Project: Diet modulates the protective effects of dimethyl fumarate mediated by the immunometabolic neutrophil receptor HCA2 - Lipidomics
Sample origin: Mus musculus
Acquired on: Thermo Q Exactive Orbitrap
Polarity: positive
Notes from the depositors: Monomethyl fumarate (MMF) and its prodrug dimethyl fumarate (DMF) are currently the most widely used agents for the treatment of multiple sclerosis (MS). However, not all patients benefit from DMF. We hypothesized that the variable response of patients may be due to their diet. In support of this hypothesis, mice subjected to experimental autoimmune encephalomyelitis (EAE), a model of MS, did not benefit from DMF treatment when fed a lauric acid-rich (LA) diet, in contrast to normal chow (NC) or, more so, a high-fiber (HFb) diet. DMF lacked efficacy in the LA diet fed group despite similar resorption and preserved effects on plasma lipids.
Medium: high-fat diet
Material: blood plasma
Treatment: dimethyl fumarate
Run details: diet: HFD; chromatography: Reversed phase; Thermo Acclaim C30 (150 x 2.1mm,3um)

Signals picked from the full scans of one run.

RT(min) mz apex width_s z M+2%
21.15 1079.946 7.5e6 19 1 31
21.15 671.567 3.3e6 8 - -
21.20 1388.207 5.6e6 20 - -
21.20 1053.930 2.1e6 24 - -
21.24 257.226 8.3e6 13 - -
21.24 273.257 7.9e6 13 - -
21.24 340.796 7.2e6 10 2 -
21.24 259.242 6.8e6 13 1 -
21.24 341.047 6.8e6 10 - -
21.24 313.288 5.9e6 16 - -
21.24 1363.428 5.7e6 10 1 -
21.24 370.374 4.9e6 10 - -
21.24 2709.377 4.8e6 10 1 61
21.24 865.806 3.9e6 21 - -
21.24 299.273 3.7e6 21 - -
21.24 285.257 3.3e6 19 1 -
21.24 301.288 2.1e6 10 - -
21.24 255.210 1.2e6 23 - -
21.24 341.548 1.0e6 10 - -
21.29 1351.204 7.4e6 16 1 -
21.29 369.383 6.4e6 10 - -
21.29 916.829 5.7e6 19 - -
21.29 261.257 2.7e6 13 - -
21.29 838.786 2.6e6 19 1 -
21.29 2716.322 2.3e6 16 - -
21.29 2713.341 2.1e6 10 1 -
21.29 712.549 1.7e6 10 - -
21.29 275.273 7.4e5 23 - -
21.32 2040.733 9.1e6 13 1 -
21.32 873.772 4.3e6 19 - -
21.32 561.523 2.2e6 16 - -
21.32 1007.883 1.1e6 27 - -
21.32 369.163 9.6e5 23 - -
21.36 699.607 9.4e6 8 - -
21.36 886.822 5.3e6 11 1 -
21.36 631.566 4.0e6 27 - -
21.36 834.791 3.9e6 10 - -
21.36 860.806 3.3e6 10 - -
21.36 1067.952 2.8e6 13 - -
21.41 1327.201 9.3e6 11 - -
21.41 305.247 8.9e6 11 1 -
21.41 935.803 8.4e6 13 - -
21.41 579.534 6.8e6 15 1 -
21.41 1373.190 2.9e6 21 - -
21.41 678.619 2.2e6 15 - -
21.46 1296.150 1.0e7 8 1 -
21.46 1942.719 9.4e6 10 1 107
21.46 1987.780 6.0e6 19 1 -
21.46 1886.738 5.9e6 8 1 -
21.46 1344.157 5.6e6 11 - -
21.46 2014.800 3.8e6 13 1 -
21.46 1246.149 2.2e6 13 1 -
21.50 666.678 1.0e7 10 - -
21.50 2612.372 9.3e6 10 1 -
21.50 1315.073 8.3e6 10 1 -
21.50 327.304 2.6e6 26 - -
21.50 737.695 2.2e6 10 1 -
21.50 271.241 2.2e6 10 - -
21.50 386.377 1.9e6 13 - -
21.50 274.260 1.9e6 23 - -
21.50 258.229 1.5e6 26 - -
21.50 369.423 9.8e5 16 - -
21.50 664.457 6.9e5 19 - -
21.54 328.797 6.4e6 10 2 -
21.54 329.047 5.5e6 10 - -
21.54 1314.995 4.2e6 10 - -
21.54 2617.343 3.5e6 16 1 -
21.54 2017.821 2.9e6 13 - -
21.54 369.313 2.3e6 13 - -
21.54 369.396 2.1e6 13 - -
21.54 647.576 2.0e6 10 - -
21.54 314.291 1.8e6 26 - -
21.54 1237.154 1.4e6 10 - -
21.58 674.581 3.9e6 10 - -
21.58 892.831 2.7e6 13 - -
21.58 866.816 1.7e6 16 - -
21.58 367.336 1.5e6 16 - -
21.63 1977.801 1.0e7 8 1 -
21.63 1952.787 8.5e6 8 1 -
21.63 589.555 6.0e6 14 1 -
21.63 1356.235 5.1e6 19 1 -
21.63 724.605 4.6e6 24 - -
21.63 1031.949 4.3e6 8 - -
21.63 575.503 4.0e6 16 - -
21.63 836.804 3.2e6 19 1 -
21.63 1994.747 3.1e6 16 1 -
21.63 537.524 2.9e6 16 - -
21.63 563.539 2.9e6 19 1 -
21.63 918.847 2.8e6 16 1 -
21.63 912.840 2.2e6 21 1 -
21.63 945.866 1.3e6 19 - -
21.63 871.808 1.2e6 17 - -
21.67 898.785 1.0e7 11 1 -
21.67 914.853 7.8e6 17 1 -
21.67 565.555 7.6e6 11 1 -
21.67 902.814 6.7e6 11 - -
21.67 1983.754 5.9e6 11 1 -
21.67 896.769 5.8e6 11 - -
21.67 714.618 5.6e6 8 - -
21.67 867.778 5.4e6 11 - -
21.67 829.798 4.1e6 19 1 -
21.67 964.871 4.1e6 11 1 -
21.67 654.619 3.8e6 11 - -
21.67 893.793 3.1e6 11 1 -
21.67 744.665 2.8e6 11 - -
21.67 1919.720 1.5e6 19 - -
21.67 381.351 1.4e6 11 - -
21.67 897.827 1.1e6 11 1 -
21.72 1348.184 9.4e6 11 1 72
21.72 958.879 9.1e6 14 1 -
21.72 651.606 6.8e6 23 1 -
21.72 938.855 4.1e6 19 1 -
21.72 984.896 4.0e6 14 1 -
21.72 1311.178 3.1e6 9 - -
21.72 1993.826 2.3e6 16 - -
21.72 919.809 2.2e6 14 1 -
21.72 372.371 1.4e6 30 - -
21.72 1081.958 1.1e6 30 1 -
21.72 1374.193 1.1e6 11 - -
21.77 940.868 6.5e6 20 1 -
21.77 966.884 2.9e6 25 1 -
21.77 1359.257 2.8e6 14 - -
21.77 945.823 2.2e6 20 - -
21.77 992.899 1.8e6 20 - -
21.82 1968.817 3.6e6 11 - -
21.82 920.865 1.3e6 14 - -
21.82 894.849 1.2e6 11 1 -
21.82 972.897 1.1e6 14 - -
21.82 832.811 6.8e5 11 - -
21.87 591.571 7.2e6 14 1 -
21.87 287.273 6.0e6 14 - -
21.87 942.884 4.8e6 29 1 -
21.87 257.226 3.0e6 14 - -
21.87 327.304 1.5e6 11 - -
21.87 946.876 1.4e6 20 - -
21.87 285.257 1.2e6 11 - -
21.87 338.341 3.6e5 23 - -
21.91 1299.255 1.0e7 14 - -
21.91 369.370 8.5e6 17 1 -
21.91 369.375 8.2e6 14 - -
21.91 864.837 7.4e6 14 1 -
21.91 565.555 7.2e6 11 - -
21.91 617.586 5.8e6 14 1 -
21.91 737.695 5.6e6 11 1 16
21.91 2595.420 3.8e6 8 1 -
21.91 921.824 3.0e6 14 1 -
21.91 838.821 2.7e6 11 - -
21.91 869.793 2.1e6 14 - -
21.91 386.377 1.4e6 11 - -
21.91 900.844 6.7e5 20 - -
21.96 993.938 8.0e6 11 1 -
21.96 1929.795 6.8e6 14 1 -
21.96 934.879 4.7e6 14 1 -
21.96 2569.404 4.2e6 11 - -
21.96 747.684 4.1e6 11 - -
21.96 895.808 4.1e6 14 1 -
21.96 1341.293 3.6e6 17 1 -
21.96 2575.365 3.1e6 11 - -
21.96 751.636 2.4e6 8 - -
21.96 2600.375 1.8e6 11 - -
21.96 1942.805 1.8e6 25 - -
21.96 968.845 1.6e6 14 1 -
21.96 2608.429 1.5e6 11 - -
22.00 1291.206 7.8e6 14 - -
22.00 647.574 6.7e6 14 1 -
22.00 682.645 4.9e6 20 1 -
22.00 908.864 4.5e6 11 1 -
22.00 960.895 4.3e6 17 1 -
22.00 986.911 3.6e6 11 1 -
22.00 2550.350 3.0e6 11 - -
22.00 1963.781 2.9e6 12 - -
22.00 1338.206 1.9e6 11 - -
22.00 1033.968 1.8e6 11 - -
22.00 687.604 1.8e6 8 - -
22.00 878.854 1.8e6 12 - -
22.00 1916.794 1.8e6 20 - -
22.00 1290.210 1.7e6 12 - -
22.00 930.885 1.6e6 12 1 -
22.00 1985.845 1.6e6 8 - -
22.00 1340.214 1.5e6 15 - -
22.00 429.372 6.6e5 12 - -
22.00 896.770 5.8e5 12 - -
22.00 944.774 3.9e5 30 - -
22.05 1281.221 9.8e6 12 1 -
22.05 1906.807 6.4e6 8 1 -
22.05 1951.780 4.9e6 9 1 -
22.05 1312.190 4.2e6 12 1 55
22.05 968.900 3.9e6 20 1 -
22.05 1936.768 3.6e6 12 1 105
22.05 1926.768 3.5e6 9 - -
22.05 1286.176 3.2e6 12 1 55
22.05 1912.766 2.7e6 12 - -
22.05 904.870 2.1e6 12 1 -
22.05 1314.277 2.1e6 23 1 -
22.05 1977.798 1.8e6 9 - -
22.05 656.634 1.4e6 9 - -
22.05 1965.786 1.2e6 12 - -
22.05 1296.164 1.2e6 12 - -
22.05 579.571 1.1e6 26 - -
22.05 909.825 6.4e5 12 - -
